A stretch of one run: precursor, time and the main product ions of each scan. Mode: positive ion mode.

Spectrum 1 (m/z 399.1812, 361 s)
225.165[36]; 255.166[33]; 272.885[44]; 299.902[37]; 301.907[37]; 330.823[34]; 333.866[38]; 355.217[36]; 371.180[41]; 381.011[44]; 381.166[55]; 386.861[54]; 397.295[110]; 399.178[1000]

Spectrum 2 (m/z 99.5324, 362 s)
79.018[287]; 82.014[33]; 88.024[1000]; 91.029[197]; 97.028[337]

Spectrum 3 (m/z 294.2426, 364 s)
90.977[31]; 115.007[26]; 163.149[37]; 201.128[17]; 209.997[29]; 212.921[17]; 222.898[43]; 224.898[35]; 231.082[25]; 237.115[27]; 247.093[50]; 266.106[27]; 276.006[8]; 294.238[1000]

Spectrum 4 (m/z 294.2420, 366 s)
137.095[707]; 184.947[722]; 194.908[579]; 221.872[744]; 233.147[730]; 233.897[790]; 235.164[526]; 237.219[436]; 254.933[421]; 269.918[647]; 272.922[639]; 273.115[677]; 277.219[1000]; 287.006[541]

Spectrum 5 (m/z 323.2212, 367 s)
83.089[37]; 207.058[48]; 211.200[34]; 251.083[37]; 262.317[23]; 275.113[40]; 277.094[135]; 303.012[38]; 307.157[45]; 308.841[57]; 321.239[95]; 323.221[1000]

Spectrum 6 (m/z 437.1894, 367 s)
225.151[64]; 241.148[176]; 243.165[236]; 259.160[59]; 261.174[168]; 279.183[71]; 287.187[97]; 313.208[82]; 331.216[196]; 349.223[74]; 357.236[202]; 375.241[374]; 376.245[139]; 437.190[1000]

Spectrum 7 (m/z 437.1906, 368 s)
241.150[133]; 243.164[179]; 259.157[92]; 261.172[188]; 269.180[65]; 279.184[75]; 287.191[179]; 305.196[65]; 331.216[161]; 341.267[64]; 349.227[68]; 357.235[95]; 375.242[241]; 437.187[1000]

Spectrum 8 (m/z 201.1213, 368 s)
109.101[530]; 150.007[1000]; 158.969[452]; 168.013[572]; 171.080[536]; 173.024[560]; 186.027[566]; 187.075[613]; 187.955[572]; 188.112[506]; 191.032[750]; 191.938[720]; 192.110[631]; 193.196[512]

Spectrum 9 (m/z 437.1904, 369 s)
225.151[80]; 241.150[98]; 243.162[125]; 259.155[79]; 261.168[70]; 279.189[83]; 287.191[120]; 331.216[220]; 332.218[103]; 349.226[69]; 357.232[98]; 375.244[499]; 376.248[86]; 437.188[1000]

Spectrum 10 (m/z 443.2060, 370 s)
195.121[73]; 253.917[30]; 280.921[27]; 317.210[28]; 319.149[29]; 358.917[32]; 360.299[32]; 363.265[58]; 363.308[292]; 364.312[56]; 423.387[30]; 424.009[35]; 441.312[27]; 443.205[1000]

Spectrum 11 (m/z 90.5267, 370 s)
79.020[248]; 79.789[79]; 88.025[1000]; 88.527[229]

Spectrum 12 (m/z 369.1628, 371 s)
136.922[218]; 154.933[365]; 172.945[260]; 190.952[568]; 192.946[108]; 208.961[289]; 232.928[122]; 288.897[92]; 289.863[89]; 333.138[121]; 351.154[183]; 359.876[126]; 367.277[100]; 369.161[1000]

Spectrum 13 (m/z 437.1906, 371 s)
243.166[251]; 255.133[145]; 261.178[236]; 269.080[149]; 312.367[164]; 313.205[273]; 323.213[164]; 331.222[404]; 349.218[152]; 375.247[586]; 419.140[190]; 419.188[227]; 435.301[284]; 437.186[1000]

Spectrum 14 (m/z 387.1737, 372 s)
136.921[120]; 154.932[163]; 172.943[204]; 190.952[266]; 206.880[77]; 253.182[98]; 281.905[83]; 333.149[106]; 351.159[79]; 369.161[1000]; 370.170[201]; 371.158[127]; 385.208[72]; 387.174[736]

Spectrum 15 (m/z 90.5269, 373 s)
79.020[220]; 80.017[220]; 88.025[1000]; 88.522[257]

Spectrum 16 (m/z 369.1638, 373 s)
154.932[98]; 172.944[205]; 184.944[62]; 190.955[603]; 192.960[81]; 234.174[55]; 239.936[61]; 271.190[59]; 303.110[70]; 321.122[115]; 334.875[54]; 351.155[120]; 358.204[59]; 369.162[1000]

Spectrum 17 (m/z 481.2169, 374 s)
225.155[46]; 243.162[61]; 259.166[45]; 261.170[59]; 287.193[76]; 313.202[45]; 331.217[116]; 357.236[72]; 375.242[68]; 376.246[44]; 401.257[115]; 419.270[112]; 420.270[50]; 481.215[1000]

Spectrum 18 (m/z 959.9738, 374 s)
255.138[162]; 289.098[132]; 323.200[177]; 589.619[144]; 644.750[158]; 698.722[172]; 875.628[142]; 917.004[169]; 922.247[139]; 944.817[159]; 946.632[167]; 950.910[159]; 958.127[161]; 959.964[1000]

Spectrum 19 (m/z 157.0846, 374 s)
124.974[153]; 157.084[1000]

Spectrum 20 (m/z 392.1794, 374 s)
174.959[213]; 182.077[206]; 190.956[381]; 279.911[326]; 300.845[228]; 349.880[230]; 351.146[230]; 356.350[264]; 363.367[206]; 369.165[1000]; 384.701[273]; 387.176[890]; 388.810[235]; 390.251[350]

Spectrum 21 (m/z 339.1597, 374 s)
95.083[125]; 142.937[157]; 185.051[78]; 224.942[99]; 241.903[99]; 251.201[95]; 263.045[88]; 268.962[105]; 282.848[174]; 288.893[119]; 297.891[114]; 321.876[107]; 337.112[137]; 339.156[1000]

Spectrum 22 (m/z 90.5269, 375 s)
74.975[182]; 79.018[279]; 88.023[1000]

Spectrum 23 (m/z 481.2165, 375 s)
103.074[110]; 177.108[105]; 243.168[140]; 261.171[112]; 287.191[129]; 305.194[117]; 357.223[108]; 375.239[134]; 401.249[110]; 419.267[472]; 436.738[110]; 459.525[106]; 478.959[131]; 481.216[1000]

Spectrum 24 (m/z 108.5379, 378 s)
87.987[352]; 88.021[1000]; 89.964[386]; 91.026[502]

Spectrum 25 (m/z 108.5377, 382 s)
79.017[259]; 88.025[1000]; 97.029[208]; 100.033[252]

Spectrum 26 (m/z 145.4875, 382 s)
105.955[337]; 121.964[290]; 133.982[1000]; 136.061[173]; 142.973[227]

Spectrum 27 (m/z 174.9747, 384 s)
134.017[983]; 156.963[1000]; 156.987[764]

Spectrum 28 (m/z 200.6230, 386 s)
83.083[284]; 112.991[264]; 149.012[584]; 156.982[237]; 167.024[1000]; 185.031[50]; 194.961[255]; 198.104[328]; 198.176[106]

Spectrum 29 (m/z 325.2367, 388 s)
121.105[328]; 183.078[835]; 207.120[411]; 213.884[305]; 241.861[308]; 277.097[500]; 281.186[254]; 288.862[314]; 290.898[358]; 297.895[293]; 302.912[512]; 315.680[213]; 318.052[198]; 323.250[1000]

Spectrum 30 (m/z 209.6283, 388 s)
131.002[298]; 173.045[184]; 183.021[132]; 185.051[255]; 193.030[365]; 198.119[1000]; 204.181[285]; 204.946[206]

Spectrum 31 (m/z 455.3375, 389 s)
119.094[77]; 236.211[77]; 313.337[60]; 328.873[76]; 329.885[63]; 369.195[66]; 382.194[71]; 387.017[62]; 398.857[75]; 405.259[67]; 415.857[67]; 439.108[64]; 453.795[66]; 455.333[1000]

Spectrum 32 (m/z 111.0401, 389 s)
92.953[848]; 92.985[1000]; 99.110[432]

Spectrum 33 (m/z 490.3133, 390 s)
89.058[118]; 117.088[39]; 133.087[39]; 181.059[38]; 221.138[48]; 253.211[47]; 316.224[42]; 375.196[47]; 413.822[50]; 487.301[148]; 487.805[107]; 488.310[93]; 488.809[38]; 490.311[1000]

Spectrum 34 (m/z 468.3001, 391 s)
133.080[49]; 169.196[53]; 194.016[38]; 243.864[38]; 303.125[41]; 334.864[46]; 373.409[40]; 465.292[84]; 465.791[60]; 466.285[65]; 466.322[46]; 466.744[40]; 466.789[57]; 468.298[1000]

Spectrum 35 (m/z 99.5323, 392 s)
79.017[286]; 88.025[303]; 91.027[145]; 93.874[48]; 97.029[1000]

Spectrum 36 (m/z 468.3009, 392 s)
89.061[146]; 103.075[83]; 191.938[73]; 232.131[93]; 304.894[67]; 337.385[78]; 394.242[73]; 425.122[77]; 447.857[70]; 450.953[85]; 457.302[99]; 465.793[104]; 466.292[175]; 468.302[1000]

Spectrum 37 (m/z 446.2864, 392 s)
177.108[62]; 211.209[62]; 253.220[123]; 254.218[71]; 260.085[45]; 262.913[46]; 265.146[53]; 276.085[45]; 299.905[53]; 346.929[51]; 405.354[48]; 419.262[57]; 443.772[130]; 446.285[1000]

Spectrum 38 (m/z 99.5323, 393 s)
79.021[558]; 88.024[826]; 91.034[202]; 97.029[1000]; 97.967[24]

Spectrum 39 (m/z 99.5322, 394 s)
79.019[644]; 79.035[372]; 88.024[1000]; 91.026[318]; 97.025[52]

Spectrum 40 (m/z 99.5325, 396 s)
79.018[245]; 79.518[258]; 88.023[1000]; 91.725[74]; 97.028[905]; 99.532[721]

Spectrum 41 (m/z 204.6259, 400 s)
95.090[340]; 99.117[213]; 99.984[143]; 111.120[132]; 129.098[199]; 131.019[165]; 149.013[792]; 167.024[1000]; 170.197[193]; 177.163[127]; 185.034[136]; 185.065[170]; 202.119[234]; 203.125[245]

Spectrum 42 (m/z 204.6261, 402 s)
110.104[198]; 111.082[358]; 112.992[230]; 121.093[138]; 124.122[191]; 131.001[198]; 135.116[206]; 137.132[216]; 149.013[1000]; 167.023[837]; 169.161[162]; 193.121[244]; 194.117[175]; 202.126[164]

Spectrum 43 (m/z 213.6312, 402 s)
95.085[608]; 98.976[221]; 107.081[273]; 111.079[268]; 118.979[171]; 131.001[546]; 132.045[228]; 149.011[610]; 166.931[299]; 167.023[1000]; 169.160[786]; 187.999[173]; 193.117[589]; 202.124[313]

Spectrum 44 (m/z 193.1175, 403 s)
93.067[268]; 95.088[408]; 97.103[251]; 109.100[336]; 111.126[396]; 131.001[489]; 137.030[370]; 149.014[332]; 149.112[434]; 150.023[306]; 151.157[285]; 167.023[1000]; 174.969[591]; 184.111[443]

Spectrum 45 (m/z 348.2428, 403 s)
109.098[449]; 160.057[373]; 205.096[486]; 223.052[482]; 238.231[441]; 251.901[405]; 277.858[401]; 290.907[583]; 311.185[591]; 311.257[935]; 329.197[449]; 331.017[470]; 332.847[348]; 348.248[1000]

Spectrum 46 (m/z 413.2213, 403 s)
180.047[186]; 232.853[125]; 290.212[120]; 293.179[440]; 306.895[134]; 311.192[1000]; 312.197[253]; 315.222[158]; 329.199[563]; 367.224[438]; 377.170[229]; 385.229[149]; 395.174[296]; 408.200[134]

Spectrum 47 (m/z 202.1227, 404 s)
131.004[1000]; 179.975[655]

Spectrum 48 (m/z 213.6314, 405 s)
97.066[366]; 109.103[270]; 131.005[671]; 135.119[491]; 136.118[304]; 150.133[307]; 151.146[304]; 167.142[301]; 191.110[438]; 193.118[1000]; 194.119[286]; 200.949[444]; 202.123[612]; 211.127[789]

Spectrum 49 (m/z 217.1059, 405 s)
95.085[84]; 109.100[94]; 121.113[62]; 129.899[16]; 130.997[62]; 137.143[97]; 149.009[110]; 167.024[96]; 174.946[87]; 207.219[108]; 208.045[80]; 217.103[1000]

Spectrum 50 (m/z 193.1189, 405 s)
94.019[438]; 97.067[487]; 119.002[487]; 131.006[667]; 134.999[360]; 135.047[338]; 135.121[465]; 149.011[785]; 167.025[684]; 170.168[355]; 170.966[482]; 174.974[1000]; 176.983[386]; 177.094[588]

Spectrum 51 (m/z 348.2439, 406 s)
97.106[81]; 109.105[65]; 112.031[67]; 149.015[61]; 223.048[202]; 230.137[139]; 293.179[363]; 294.185[153]; 311.188[690]; 311.257[106]; 312.195[107]; 329.199[463]; 329.271[59]; 348.241[1000]

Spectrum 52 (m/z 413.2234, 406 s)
293.180[311]; 294.184[54]; 311.190[686]; 311.287[36]; 312.194[67]; 315.222[46]; 329.198[684]; 330.202[90]; 345.212[37]; 367.217[225]; 368.220[91]; 385.224[296]; 386.230[75]; 413.222[1000]

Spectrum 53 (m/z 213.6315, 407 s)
94.075[119]; 95.079[125]; 97.099[104]; 112.028[107]; 118.999[116]; 131.003[129]; 149.013[198]; 167.024[313]; 167.050[99]; 169.164[113]; 172.960[129]; 193.118[1000]; 200.945[102]; 202.122[315]

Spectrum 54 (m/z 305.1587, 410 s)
164.111[111]; 233.070[68]; 237.043[31]; 294.864[56]; 298.373[51]; 303.135[46]; 305.159[1000]

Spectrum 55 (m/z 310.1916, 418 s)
189.064[124]; 191.078[363]; 197.117[101]; 205.085[94]; 229.142[83]; 232.933[100]; 252.081[98]; 255.233[363]; 259.085[115]; 263.079[80]; 277.099[107]; 295.105[111]; 298.042[95]; 310.191[1000]

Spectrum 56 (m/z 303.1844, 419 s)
175.910[55]; 211.205[27]; 213.109[41]; 253.029[49]; 267.162[116]; 267.242[39]; 268.170[42]; 268.204[30]; 268.316[42]; 285.178[117]; 286.181[27]; 294.933[64]; 295.234[30]; 303.186[1000]

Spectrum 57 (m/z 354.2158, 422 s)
87.063[116]; 125.141[104]; 156.980[99]; 175.035[77]; 204.082[102]; 235.099[116]; 246.226[113]; 263.239[359]; 301.671[86]; 308.909[130]; 322.907[81]; 331.207[88]; 337.281[92]; 354.216[1000]

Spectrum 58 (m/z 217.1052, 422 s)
83.050[94]; 96.091[67]; 131.005[60]; 136.054[82]; 149.014[70]; 160.100[180]; 167.027[47]; 172.022[51]; 174.975[52]; 200.125[78]; 206.119[93]; 209.074[64]; 215.131[30]; 217.105[1000]

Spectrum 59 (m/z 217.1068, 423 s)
95.052[115]; 95.087[94]; 97.062[82]; 105.071[83]; 107.088[77]; 141.014[46]; 149.012[163]; 167.023[53]; 190.048[59]; 197.118[16]; 206.121[314]; 215.131[154]; 217.107[1000]

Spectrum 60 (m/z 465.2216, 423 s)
253.184[267]; 271.185[166]; 288.705[172]; 300.912[175]; 333.226[325]; 358.353[165]; 368.869[238]; 369.299[225]; 383.307[166]; 391.893[196]; 403.276[273]; 422.022[154]; 446.860[153]; 465.221[1000]

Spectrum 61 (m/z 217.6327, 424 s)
121.095[194]; 126.047[528]; 130.998[309]; 149.014[1000]; 167.024[564]; 194.980[467]; 195.169[455]; 200.941[558]; 206.084[491]; 206.130[649]; 206.893[152]; 207.122[139]

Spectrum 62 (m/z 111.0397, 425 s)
88.028[1000]; 93.041[485]; 97.032[702]; 100.028[134]

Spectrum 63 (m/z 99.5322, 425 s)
79.018[661]; 88.026[1000]; 91.027[454]; 97.034[485]

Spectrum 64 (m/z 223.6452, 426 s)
83.085[228]; 89.938[218]; 116.975[149]; 130.999[196]; 149.012[1000]; 152.951[191]; 167.023[695]; 175.930[332]; 185.030[245]; 194.130[324]; 195.127[183]; 211.953[215]; 212.117[282]; 221.226[161]

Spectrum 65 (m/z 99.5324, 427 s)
79.017[490]; 88.024[1000]; 89.928[268]; 90.013[277]

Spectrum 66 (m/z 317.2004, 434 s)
150.065[47]; 175.031[70]; 176.071[185]; 189.041[54]; 196.087[50]; 198.084[310]; 207.050[56]; 237.066[77]; 263.074[78]; 283.263[204]; 284.269[42]; 298.257[48]; 307.106[50]; 317.198[1000]

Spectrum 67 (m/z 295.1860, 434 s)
163.961[83]; 167.067[125]; 175.025[64]; 176.072[1000]; 178.074[85]; 212.921[92]; 219.056[160]; 245.044[72]; 248.945[58]; 263.083[83]; 278.904[56]; 283.257[164]; 284.255[64]; 295.184[953]

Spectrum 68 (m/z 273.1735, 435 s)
106.068[106]; 132.040[215]; 132.060[111]; 137.011[97]; 154.058[723]; 156.051[118]; 171.048[141]; 219.052[184]; 237.067[144]; 246.013[128]; 252.168[136]; 260.163[122]; 263.077[242]; 273.173[1000]

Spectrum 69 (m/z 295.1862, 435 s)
154.059[86]; 171.035[31]; 176.071[550]; 177.073[35]; 189.048[40]; 207.055[33]; 211.048[33]; 219.053[45]; 225.080[42]; 237.065[40]; 263.079[170]; 283.263[100]; 284.260[31]; 295.186[1000]

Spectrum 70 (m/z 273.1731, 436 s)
119.037[81]; 123.116[92]; 132.045[86]; 141.048[100]; 154.058[1000]; 154.098[77]; 189.052[70]; 211.060[89]; 219.053[255]; 237.065[238]; 247.091[70]; 251.156[123]; 263.077[81]; 273.171[971]

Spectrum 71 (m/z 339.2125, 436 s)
167.064[108]; 189.074[81]; 198.078[51]; 207.055[55]; 219.057[124]; 220.095[159]; 238.068[52]; 263.077[77]; 283.263[156]; 284.264[92]; 307.116[50]; 309.898[47]; 311.186[48]; 339.212[1000]

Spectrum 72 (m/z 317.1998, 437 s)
163.028[46]; 169.018[38]; 189.042[37]; 198.084[247]; 207.056[68]; 263.078[85]; 264.084[47]; 269.254[51]; 283.265[109]; 284.267[69]; 285.284[41]; 296.175[49]; 307.104[151]; 317.198[1000]

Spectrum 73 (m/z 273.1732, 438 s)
97.104[34]; 132.043[68]; 145.048[32]; 154.058[634]; 161.065[33]; 163.026[35]; 181.040[34]; 193.039[99]; 194.906[42]; 219.052[100]; 237.067[55]; 251.160[45]; 263.082[127]; 273.172[1000]

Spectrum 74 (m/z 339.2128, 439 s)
97.104[107]; 167.064[131]; 174.090[79]; 185.005[82]; 283.286[77]; 295.181[89]; 307.111[146]; 311.248[92]; 317.195[130]; 319.204[98]; 320.914[75]; 321.894[109]; 337.203[283]; 339.208[1000]

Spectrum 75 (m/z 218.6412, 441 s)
93.063[212]; 95.085[406]; 97.096[212]; 121.099[429]; 131.000[542]; 141.136[216]; 149.011[1000]; 149.132[308]; 167.023[955]; 185.033[265]; 207.134[497]; 208.130[261]; 216.136[778]; 217.107[959]

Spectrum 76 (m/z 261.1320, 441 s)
95.088[27]; 112.990[30]; 124.115[26]; 131.016[24]; 135.119[27]; 141.127[27]; 149.015[92]; 167.022[75]; 207.131[180]; 208.135[25]; 216.146[53]; 225.148[55]; 249.167[27]; 261.130[1000]

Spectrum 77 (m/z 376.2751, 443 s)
121.104[524]; 239.054[368]; 247.251[422]; 321.212[530]; 323.224[357]; 328.408[416]; 339.095[481]; 339.225[778]; 339.296[746]; 340.885[573]; 358.075[503]; 358.227[395]; 374.134[395]; 376.271[1000]

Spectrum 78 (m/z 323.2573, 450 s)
140.002[148]; 225.167[26]; 277.094[349]; 300.979[100]; 321.238[62]; 323.256[1000]

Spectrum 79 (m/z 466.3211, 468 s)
81.029[68]; 184.891[96]; 214.159[74]; 231.165[77]; 287.115[68]; 289.686[107]; 349.199[82]; 373.249[85]; 407.330[69]; 408.333[144]; 418.822[73]; 434.288[70]; 463.804[189]; 466.322[1000]

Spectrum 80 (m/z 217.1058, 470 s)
174.976[111]; 198.182[60]; 200.924[62]; 217.107[1000]

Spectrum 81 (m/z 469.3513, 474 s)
87.045[152]; 161.113[99]; 187.156[171]; 288.844[109]; 296.363[116]; 312.306[86]; 339.280[165]; 366.968[80]; 434.407[142]; 437.480[138]; 438.755[105]; 467.748[156]; 467.814[75]; 469.346[1000]

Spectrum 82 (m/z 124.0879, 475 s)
97.082[117]; 124.087[1000]

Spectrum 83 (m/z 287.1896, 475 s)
141.048[439]; 154.057[1000]; 175.008[194]; 220.931[310]; 221.071[320]; 237.063[88]; 240.917[221]; 240.967[99]; 244.165[391]; 247.024[156]; 263.043[218]; 268.048[228]; 270.921[259]; 282.931[357]

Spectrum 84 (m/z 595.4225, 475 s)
113.060[166]; 131.105[162]; 186.154[145]; 229.925[164]; 303.149[158]; 305.152[139]; 311.294[697]; 377.194[158]; 384.115[129]; 435.372[137]; 441.242[146]; 579.454[444]; 583.485[222]; 595.419[1000]

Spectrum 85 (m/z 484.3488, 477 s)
77.067[243]; 115.113[903]; 117.092[1000]; 173.153[885]; 175.141[362]; 193.138[319]; 214.159[362]; 231.196[375]; 233.181[288]; 347.277[261]; 360.848[265]; 438.832[225]; 481.363[528]; 482.350[405]

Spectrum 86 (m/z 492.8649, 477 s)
115.113[1000]; 116.122[198]; 173.155[780]; 186.125[200]; 203.112[228]; 231.192[471]; 243.186[239]; 307.258[277]; 311.294[414]; 331.210[228]; 456.804[239]; 463.319[245]; 484.366[228]; 487.811[224]

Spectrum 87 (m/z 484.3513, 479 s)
81.034[478]; 115.113[594]; 117.094[392]; 118.098[277]; 173.152[686]; 174.157[411]; 175.132[1000]; 191.161[399]; 231.195[420]; 233.176[432]; 307.243[243]; 327.218[199]; 347.286[271]; 369.268[286]

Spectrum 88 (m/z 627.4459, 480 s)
132.101[81]; 279.155[64]; 287.182[58]; 292.158[70]; 347.171[62]; 407.854[79]; 427.234[71]; 582.695[75]; 599.863[111]; 624.729[65]; 625.068[60]; 625.424[93]; 625.723[103]; 627.445[1000]

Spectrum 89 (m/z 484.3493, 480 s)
99.041[289]; 115.076[302]; 115.114[839]; 116.115[299]; 117.095[505]; 157.102[338]; 173.151[1000]; 175.133[746]; 185.136[376]; 192.001[341]; 231.196[463]; 249.185[344]; 291.216[318]; 292.215[341]

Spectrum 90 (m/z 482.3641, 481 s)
81.035[213]; 115.110[1000]; 121.098[224]; 173.155[486]; 215.130[229]; 231.203[414]; 289.229[221]; 311.303[232]; 338.877[218]; 344.840[262]; 371.241[199]; 373.313[199]; 421.823[204]; 429.278[284]

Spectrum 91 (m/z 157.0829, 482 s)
132.956[221]; 151.016[213]; 157.082[1000]

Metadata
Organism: Homo sapiens
MS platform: maXis
Preparation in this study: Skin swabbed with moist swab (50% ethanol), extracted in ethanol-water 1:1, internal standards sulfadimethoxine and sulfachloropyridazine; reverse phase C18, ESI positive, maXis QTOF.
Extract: ethanol-water 1:1
Method: C18 reverse phase, ESI positive, maXis
Clinical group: healthy
Material: facial skin swab
Study: Shiseido skin samples
